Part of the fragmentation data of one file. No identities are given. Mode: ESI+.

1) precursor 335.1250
strong (>30%): 335.123
medium (5-30%): 88.977 133.007 275.157
weak (<5%): 89.011 91.056 173.132 258.990

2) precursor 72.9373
strong (>30%): 45.034 55.934 72.937
medium (5-30%): 41.038 43.019 43.037 44.050 45.051 55.054 56.049 58.042
weak (<5%): 43.055 45.198 45.241

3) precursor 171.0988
strong (>30%): 53.947 62.032 126.873 140.917 142.057 153.101
medium (5-30%): 93.972 125.094 137.965
weak (<5%): 140.951

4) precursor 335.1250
strong (>30%): 190.121 303.144 335.126
medium (5-30%): 100.073 121.098 163.035 201.098 226.945 228.901 230.972
weak (<5%): 100.096 262.122

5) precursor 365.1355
strong (>30%): 365.137
medium (5-30%): 83.084 205.132 262.211
weak (<5%): 89.062 259.208 333.181

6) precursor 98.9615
strong (>30%): 70.942 80.973
medium (5-30%): 71.049
weak (<5%): 53.937

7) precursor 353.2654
strong (>30%): 55.054 90.976 137.057 177.110 197.190 277.104 310.338 353.260
medium (5-30%): 58.039 148.979 213.163 241.223 321.193
weak (<5%): 55.079

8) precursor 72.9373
strong (>30%): 41.038 45.034 55.934 72.936
medium (5-30%): 41.143 43.054 44.049 56.048

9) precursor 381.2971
strong (>30%): 90.976 161.131 314.063 348.965 381.294
medium (5-30%): 46.064 73.040 113.024 146.908 206.872 246.791 319.256 333.048 335.874 349.220 350.273
weak (<5%): 349.005 379.035

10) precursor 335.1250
strong (>30%): 46.065 335.124
medium (5-30%): 64.978 165.069 180.095 227.984 266.990 289.134 303.095
weak (<5%): 85.099 88.980

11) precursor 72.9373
strong (>30%): 41.039 43.018 44.049 45.034 55.935 72.937
medium (5-30%): 43.056 56.047
weak (<5%): 45.055 56.426 58.060

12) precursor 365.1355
strong (>30%): 365.135
medium (5-30%): 64.978 90.974 211.031 245.036 262.215 333.234
weak (<5%): 126.049 166.914 195.091 224.922 245.074 262.273 274.765 274.793 295.830

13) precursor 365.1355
strong (>30%): 365.135
medium (5-30%): 64.978 69.071 90.977 100.112 112.991 183.008 185.149 196.971 233.058 241.016 319.788
weak (<5%): 57.069 229.908 244.105 301.915 307.276 326.828

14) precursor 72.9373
strong (>30%): 45.034 55.935 72.937
medium (5-30%): 42.035 43.018 44.050 45.047 56.049
weak (<5%): 41.038

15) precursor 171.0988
strong (>30%): 96.934 97.938 126.877 171.098
medium (5-30%): 41.038 57.936 103.037
weak (<5%): 126.910

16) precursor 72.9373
strong (>30%): 45.034 55.935 72.937
medium (5-30%): 43.019 44.050 45.053 56.049 58.064 70.065
weak (<5%): 44.015 57.055 68.381

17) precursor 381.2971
strong (>30%): 381.297
medium (5-30%): 165.126 236.910 245.795 266.164 314.765 349.182
weak (<5%): 340.193 349.028

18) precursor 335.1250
strong (>30%): 209.074 335.123
medium (5-30%): 90.973 201.099 225.121 225.143 229.121 247.200 289.194 303.216 318.278
weak (<5%): 209.124 210.916 221.145 253.135 258.951 264.780

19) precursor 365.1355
strong (>30%): 365.131
medium (5-30%): 64.975 90.975 126.051 203.051 223.091 229.044 243.102 247.067 249.108 253.043 285.808 300.853 333.085
weak (<5%): 90.993 208.988 218.896 301.207

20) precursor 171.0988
strong (>30%): 68.934 93.975 94.975 95.083 111.080 171.096
medium (5-30%): 94.945 97.936

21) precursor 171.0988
strong (>30%): 55.934 85.945 94.976 156.090
medium (5-30%): 57.933 96.935 120.934 171.100

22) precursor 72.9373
strong (>30%): 44.050 45.034 55.934 72.937
medium (5-30%): 42.034 43.017 57.057
weak (<5%): 45.209 70.062

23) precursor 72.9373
strong (>30%): 45.034 55.935 72.937
medium (5-30%): 41.038 43.055 44.050
weak (<5%): 43.018

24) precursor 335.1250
strong (>30%): 335.123
medium (5-30%): 64.977 198.125 219.095 231.085 247.173 257.068 258.990 261.882
weak (<5%): 85.103 117.960 166.873 198.158 253.762 303.136

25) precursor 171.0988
strong (>30%): 51.941 73.038 97.939
medium (5-30%): 53.937 72.080 94.973 153.100

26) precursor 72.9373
strong (>30%): 45.033 55.935 72.937
medium (5-30%): 43.018
weak (<5%): 41.035 41.308 43.197 57.035

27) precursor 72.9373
strong (>30%): 45.034 55.935 72.937
medium (5-30%): 41.039 42.034 43.017 44.050 44.990 57.056

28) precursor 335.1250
strong (>30%): 335.122
medium (5-30%): 85.104 91.052 188.906 189.021 194.989 228.908 228.981 245.112 305.239 317.197
weak (<5%): 286.167 288.206

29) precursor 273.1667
strong (>30%): 164.873 273.166
medium (5-30%): 51.939 140.142 165.873 168.099 168.865 184.860 213.167 255.175
weak (<5%): 93.034 97.937 100.111 180.867 180.905 195.884 202.866 242.983

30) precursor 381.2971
strong (>30%): 245.072 381.298
medium (5-30%): 59.048 64.975 182.023 279.152 289.134 305.752 333.048
weak (<5%): 100.110 240.047 321.030 335.861

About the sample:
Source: Homo sapiens
Acquired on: 6545 Q-TOF LC/MS
Study: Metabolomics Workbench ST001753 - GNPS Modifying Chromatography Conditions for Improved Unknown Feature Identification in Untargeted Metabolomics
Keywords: GNPS
